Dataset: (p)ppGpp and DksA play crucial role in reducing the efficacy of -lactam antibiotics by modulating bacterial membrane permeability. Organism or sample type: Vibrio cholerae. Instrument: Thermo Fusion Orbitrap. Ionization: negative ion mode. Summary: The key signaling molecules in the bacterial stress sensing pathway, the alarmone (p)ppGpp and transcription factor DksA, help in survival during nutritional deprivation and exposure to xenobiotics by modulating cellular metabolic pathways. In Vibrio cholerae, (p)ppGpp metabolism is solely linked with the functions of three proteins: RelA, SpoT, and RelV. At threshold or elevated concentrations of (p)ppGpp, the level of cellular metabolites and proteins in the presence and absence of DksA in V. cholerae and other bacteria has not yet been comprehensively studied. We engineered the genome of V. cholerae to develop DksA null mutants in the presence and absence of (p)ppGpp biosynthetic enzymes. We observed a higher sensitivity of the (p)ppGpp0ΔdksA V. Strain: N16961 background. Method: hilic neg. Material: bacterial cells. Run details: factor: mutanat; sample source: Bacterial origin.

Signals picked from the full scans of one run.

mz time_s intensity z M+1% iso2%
416.215 402 1.4e4 - - -
274.141 402 1.1e4 - - -
675.072 402 1.1e4 - - -
737.072 402 1.0e4 - - -
383.120 402 1.0e4 - - -
239.017 402 9.1e3 - - -
112.023 402 8.0e3 - - -
443.141 402 7.5e3 - - -
165.041 402 7.5e3 - - -
179.056 402 7.2e3 - - -
122.033 402 6.8e3 - - -
110.025 402 6.6e3 - - -
159.066 402 5.8e3 - - -
162.940 402 5.7e3 - - -
613.072 402 5.7e3 - - -
87.045 402 5.7e3 - - -
127.040 402 5.6e3 - - -
412.883 404 1.8e4 - - -
418.724 404 9.4e3 - - -
248.973 404 9.2e3 - - -
269.249 404 9.0e3 - - -
464.768 404 7.1e3 - - -
402.750 404 6.7e3 - - -
144.066 404 6.3e3 - - -
526.769 404 5.8e3 - - -
294.179 404 5.7e3 - - -
312.172 404 5.7e3 - - -
265.148 404 5.4e3 - - -
155.071 404 5.0e3 - - -
345.178 405 2.8e4 - - -
94.925 405 1.7e4 - - -
159.965 405 1.3e4 - - -
135.921 405 1.1e4 - - -
178.841 405 1.0e4 - - -
266.817 405 8.9e3 - - -
366.856 405 8.8e3 - - -
578.720 405 5.3e3 - - -
127.015 405 5.2e3 - - -
562.745 405 5.1e3 - - -
98.967 407 5.7e4 - - -
185.118 407 1.3e4 - - -
297.244 407 9.7e3 - - -
346.789 407 9.5e3 - - -
366.791 407 9.5e3 - - -
284.788 407 9.4e3 - - -
159.102 407 7.8e3 - - -
151.061 407 7.7e3 - - -
102.957 407 5.7e3 - - -
560.748 407 5.6e3 - - -
256.882 407 5.1e3 - - -
78.919 407 5.0e3 - - -
108.902 409 5.7e4 - - -
110.899 409 4.2e4 - - -
143.071 409 3.9e4 - - -
171.103 409 3.4e4 - - -
227.005 409 3.2e4 - - -
118.969 409 2.0e4 - - -
178.843 409 1.3e4 - - -
364.794 409 1.2e4 - - -
486.815 409 1.2e4 - - -
150.002 409 1.0e4 - - -
391.021 409 1.0e4 - - -
488.813 409 8.5e3 - - -
478.745 409 8.4e3 - - -
462.771 409 8.3e3 - - -
113.061 409 6.6e3 - - -
268.814 409 6.4e3 - - -
608.837 409 6.2e3 - - -
119.947 409 6.0e3 - - -
270.916 409 5.7e3 - - -
600.702 409 5.4e3 - - -
99.045 409 5.1e3 - - -
155.046 409 5.0e3 - - -
231.135 411 1.5e4 - - -
273.032 411 1.3e4 - - -
251.071 411 1.2e4 - - -
510.860 411 9.9e3 - - -
143.021 411 6.4e3 - - -
143.991 411 6.4e3 - - -
163.040 411 6.1e3 - - -
241.181 411 5.7e3 - - -
169.087 411 5.2e3 - - -
143.915 412 9.5e3 - - -
124.040 412 7.5e3 - - -
230.840 412 6.0e3 - - -
171.066 412 6.0e3 - - -
191.108 412 6.0e3 - - -
110.036 412 5.9e3 - - -
270.216 412 5.7e3 - - -
213.186 412 5.4e3 - - -
346.846 412 5.1e3 - - -
136.863 412 5.0e3 - - -
725.236 414 4.8e4 1 31 -
166.984 414 4.7e4 - - -
227.044 414 1.7e4 - - -
169.877 414 1.6e4 - - -
823.213 414 1.2e4 - - -
390.836 414 1.0e4 - - -
480.742 414 7.7e3 - - -
160.911 414 6.6e3 - - -
372.865 414 6.5e3 - - -
205.160 414 6.3e3 - - -
248.812 414 6.1e3 - - -
123.056 414 5.2e3 - - -
174.992 416 1.2e4 - - -
390.294 416 1.0e4 - - -
328.817 416 8.5e3 - - -
504.787 416 7.9e3 - - -
584.792 416 6.8e3 - - -
140.986 416 6.3e3 - - -
94.980 416 6.0e3 - - -
330.815 416 5.7e3 - - -
173.082 416 5.6e3 - - -
435.270 416 5.5e3 - - -
215.010 416 5.3e3 - - -
99.006 418 2.1e4 - - -
254.885 418 1.7e4 - - -
167.877 418 1.6e4 - - -
176.843 418 1.6e4 - - -
180.840 418 1.0e4 - - -
199.134 418 9.1e3 - - -
246.814 418 9.0e3 - - -
473.218 418 8.3e3 1 44 -
172.958 418 8.2e3 - - -
135.031 418 8.0e3 - - -
262.846 418 7.7e3 - - -
310.851 418 7.6e3 - - -
136.040 418 6.9e3 - - -
185.082 418 6.8e3 - - -
234.158 418 6.2e3 - - -
420.251 418 5.6e3 - - -
568.819 418 5.2e3 - - -
278.929 420 2.0e4 - - -
236.919 420 1.5e4 - - -
109.041 420 1.3e4 - - -
134.926 420 1.2e4 - - -
502.790 420 1.2e4 - - -
326.825 420 1.1e4 - - -
334.896 420 9.2e3 - - -
600.767 420 8.7e3 - - -
368.893 420 8.7e3 - - -
622.750 420 7.9e3 - - -
354.859 420 7.7e3 - - -
247.049 420 5.7e3 - - -
550.814 420 5.2e3 - - -
270.859 421 3.6e4 - - -
236.861 421 2.3e4 - - -
432.815 421 2.2e4 - - -
334.838 421 2.1e4 - - -
370.833 421 1.9e4 - - -
376.906 421 1.8e4 - - -
160.949 421 1.8e4 - - -
272.856 421 1.4e4 - - -
468.810 421 1.4e4 - - -
468.792 421 9.7e3 - - -
228.848 421 9.0e3 - - -
370.815 421 8.1e3 - - -
722.788 421 7.3e3 - - -
90.936 421 6.5e3 - - -
432.873 421 5.1e3 - - -
252.893 423 5.4e4 - - -
350.870 423 3.9e4 - - -
394.860 423 3.3e4 - - -
296.882 423 3.2e4 - - -
448.847 423 2.6e4 - - -
827.268 423 2.2e4 - - -
492.837 423 2.1e4 - - -
118.931 423 2.0e4 - - -
590.814 423 1.9e4 - - -
224.166 423 1.8e4 - - -
116.959 423 1.6e4 - - -
352.868 423 1.5e4 - - -
566.788 423 1.4e4 - - -
254.891 423 1.3e4 - - -
592.812 423 9.1e3 - - -
396.858 423 8.0e3 - - -
298.881 423 6.3e3 - - -
550.774 423 5.3e3 - - -
378.865 425 4.8e4 - - -
280.888 425 4.2e4 - - -
157.015 425 4.0e4 - - -
286.890 425 2.7e4 - - -
156.968 425 2.7e4 - - -
546.824 425 1.6e4 - - -
288.887 425 1.6e4 - - -
282.886 425 9.2e3 - - -
772.752 425 8.6e3 - - -
120.928 425 7.0e3 - - -
264.961 425 6.9e3 - - -
157.025 425 5.6e3 - - -
100.964 425 5.3e3 - - -
272.874 425 5.2e3 - - -
156.966 427 5.9e4 - - -
156.972 427 4.0e4 - - -
386.865 427 1.9e4 - - -
380.863 427 1.6e4 - - -
380.880 427 1.4e4 - - -
478.858 427 1.2e4 - - -
624.811 427 1.2e4 - - -
156.874 427 1.2e4 - - -
